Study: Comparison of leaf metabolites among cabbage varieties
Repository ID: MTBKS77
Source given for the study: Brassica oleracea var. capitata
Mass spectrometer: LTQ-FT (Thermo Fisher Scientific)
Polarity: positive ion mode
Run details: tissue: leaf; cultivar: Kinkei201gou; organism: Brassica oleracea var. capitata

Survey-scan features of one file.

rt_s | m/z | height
2470 | 379.038 | 8.8e4
2474 | 380.032 | 2.0e5
2478 | 454.293 | 1.5e5
2480 | 378.035 | 6.3e5
2481 | 377.041 | 1.2e5
2487 | 236.184 | 9.2e4
2495 | 378.035 | 6.3e5
2495 | 235.180 | 5.2e5
2499 | 833.518 | 1.1e5
2503 | 378.035 | 6.1e5
2509 | 235.180 | 5.2e5
2509 | 496.340 | 2.3e5
2511 | 778.539 | 8.3e4
2518 | 235.180 | 5.3e5
2524 | 378.035 | 6.8e5
2530 | 379.038 | 9.3e4
2534 | 236.184 | 1.2e5
2544 | 378.035 | 6.5e5
2544 | 236.184 | 1.2e5
2544 | 377.041 | 1.2e5
2551 | 583.414 | 2.5e5
2551 | 379.038 | 9.6e4
2566 | 378.035 | 6.1e5
2566 | 377.041 | 1.2e5
2578 | 378.035 | 6.6e5
2578 | 236.184 | 1.1e5
2585 | 380.032 | 2.0e5
2589 | 621.271 | 1.5e5
2592 | 709.481 | 2.3e5
2598 | 378.035 | 7.0e5
2598 | 235.180 | 5.9e5
2598 | 377.041 | 1.2e5
2605 | 378.035 | 6.3e5
2609 | 380.032 | 2.1e5
2611 | 236.184 | 1.1e5
2613 | 377.041 | 1.2e5
2617 | 235.180 | 5.6e5
2619 | 707.465 | 2.9e5
2626 | 236.184 | 1.0e5
2637 | 378.035 | 6.7e5
2637 | 377.041 | 1.3e5
2639 | 236.184 | 9.9e4
2643 | 1120.729 | 6.4e4
2647 | 235.180 | 5.4e5
2653 | 378.035 | 7.0e5
2653 | 380.032 | 2.1e5
2655 | 235.180 | 5.6e5
2655 | 775.537 | 1.9e5
2661 | 954.616 | 4.5e5
2661 | 1118.723 | 2.4e5
2661 | 236.184 | 1.2e5
2661 | 937.590 | 1.2e5
2663 | 613.483 | 6.5e5
2663 | 377.041 | 1.4e5
2663 | 776.540 | 1.0e5
2665 | 379.038 | 9.9e4
2676 | 685.480 | 1.8e5
2676 | 1119.726 | 1.7e5
2676 | 236.184 | 1.2e5
2676 | 938.593 | 6.7e4
2686 | 378.035 | 7.3e5
2686 | 235.180 | 6.0e5
2695 | 380.032 | 2.0e5
2701 | 378.035 | 7.1e5
2701 | 377.041 | 1.4e5
2707 | 235.180 | 5.7e5
2708 | 380.032 | 2.1e5
2710 | 716.568 | 1.0e5
2716 | 235.180 | 5.6e5
2727 | 235.180 | 5.4e5
2727 | 686.484 | 7.1e4
2742 | 378.035 | 6.8e5
2742 | 236.184 | 1.2e5
2753 | 235.180 | 5.5e5
2759 | 378.035 | 7.1e5
2761 | 236.184 | 1.2e5
2766 | 378.035 | 7.1e5
2779 | 377.041 | 1.3e5
2781 | 380.032 | 2.2e5
2781 | 236.184 | 1.2e5
2781 | 379.038 | 1.1e5
2783 | 756.555 | 8.2e4
2789 | 235.180 | 5.7e5
2791 | 378.035 | 7.3e5
2791 | 377.041 | 1.3e5
2792 | 540.612 | 9.0e4
2796 | 376.034 | 1.2e5
2798 | 380.032 | 2.0e5
2806 | 380.032 | 2.0e5
2806 | 377.041 | 1.3e5
2808 | 236.184 | 1.2e5
2812 | 379.038 | 1.0e5
2821 | 378.035 | 7.1e5
2821 | 380.032 | 2.1e5
2821 | 540.612 | 8.3e4
2823 | 377.041 | 1.2e5
2835 | 378.035 | 6.8e5
2836 | 236.184 | 1.1e5
2850 | 378.035 | 7.3e5
2850 | 235.180 | 6.1e5
2850 | 380.032 | 2.2e5
2850 | 377.041 | 1.4e5
2850 | 724.492 | 1.1e5
2857 | 378.035 | 7.0e5
2857 | 236.184 | 1.3e5
2865 | 235.180 | 6.0e5
2865 | 380.032 | 2.2e5
2867 | 378.035 | 7.3e5
2877 | 726.508 | 1.2e5
2890 | 379.038 | 1.0e5
2896 | 378.035 | 7.3e5
2896 | 235.180 | 5.8e5
2896 | 236.184 | 1.3e5
2898 | 716.568 | 3.2e5
2904 | 380.032 | 2.2e5
2904 | 379.038 | 1.0e5
2904 | 714.507 | 6.4e4
2910 | 377.043 | 1.1e5
2916 | 378.035 | 7.7e5
2926 | 376.039 | 8.0e5
2930 | 235.180 | 6.1e5
2930 | 380.032 | 2.2e5
2932 | 377.041 | 1.4e5
2947 | 235.180 | 5.8e5
2951 | 380.032 | 2.2e5
2953 | 378.035 | 7.4e5
2961 | 236.184 | 1.3e5
2972 | 376.038 | 8.9e5
2972 | 380.032 | 2.4e5
2977 | 235.180 | 5.8e5
2977 | 769.487 | 8.8e4
2979 | 585.451 | 6.2e5
2979 | 764.531 | 4.3e5
2979 | 747.505 | 2.1e5
2979 | 379.038 | 1.0e5
2985 | 376.038 | 8.4e5
2990 | 235.180 | 5.7e5
3004 | 235.180 | 6.1e5
3004 | 380.032 | 2.4e5
3015 | 781.558 | 1.5e5
3017 | 378.035 | 7.8e5
3024 | 780.555 | 3.1e5
3024 | 732.530 | 8.1e4
3025 | 732.562 | 8.3e5
3025 | 380.032 | 2.2e5
3025 | 377.041 | 1.4e5
3036 | 378.035 | 7.8e5
3038 | 236.184 | 1.4e5
3049 | 235.180 | 6.1e5
3049 | 380.032 | 2.4e5
3049 | 377.042 | 1.4e5
3049 | 379.038 | 1.1e5
3059 | 236.184 | 1.4e5
3061 | 378.035 | 8.5e5
3069 | 378.035 | 8.4e5
3069 | 377.041 | 1.6e5
3074 | 235.180 | 6.4e5
3074 | 379.038 | 1.2e5
3083 | 732.562 | 5.8e5
3087 | 378.035 | 9.2e5
3101 | 380.032 | 2.7e5
3103 | 235.180 | 6.9e5
3109 | 236.184 | 1.6e5
3109 | 391.284 | 1.1e5
3112 | 376.038 | 1.1e6
3112 | 378.035 | 9.7e5
3114 | 235.180 | 7.2e5
3117 | 380.032 | 2.9e5
3117 | 377.041 | 1.8e5
3117 | 842.673 | 1.2e5
3123 | 871.574 | 1.9e5
3123 | 956.632 | 1.1e5
3128 | 872.577 | 1.0e5
3137 | 376.038 | 9.4e5
3138 | 794.579 | 7.8e4
3151 | 607.313 | 2.2e5
3153 | 607.302 | 4.3e5
3154 | 1213.581 | 4.8e5
3156 | 235.180 | 6.3e5
3156 | 608.317 | 1.2e5
3158 | 607.291 | 7.9e6
3158 | 724.372 | 2.9e5
3158 | 608.307 | 2.3e5
3158 | 608.285 | 2.2e5
3158 | 1123.649 | 1.5e5
3158 | 655.277 | 7.8e4
3163 | 376.038 | 8.4e5
3167 | 1123.680 | 9.7e5
3168 | 380.032 | 2.1e5
3170 | 377.042 | 1.4e5
3175 | 236.184 | 1.4e5
3182 | 235.180 | 6.1e5
3182 | 1139.655 | 2.0e5
3182 | 727.364 | 8.6e4
3192 | 726.361 | 2.4e5
3194 | 376.038 | 8.5e5
3194 | 378.035 | 7.2e5
3194 | 236.184 | 1.3e5
3198 | 1140.658 | 1.4e5
3198 | 1123.607 | 1.0e5
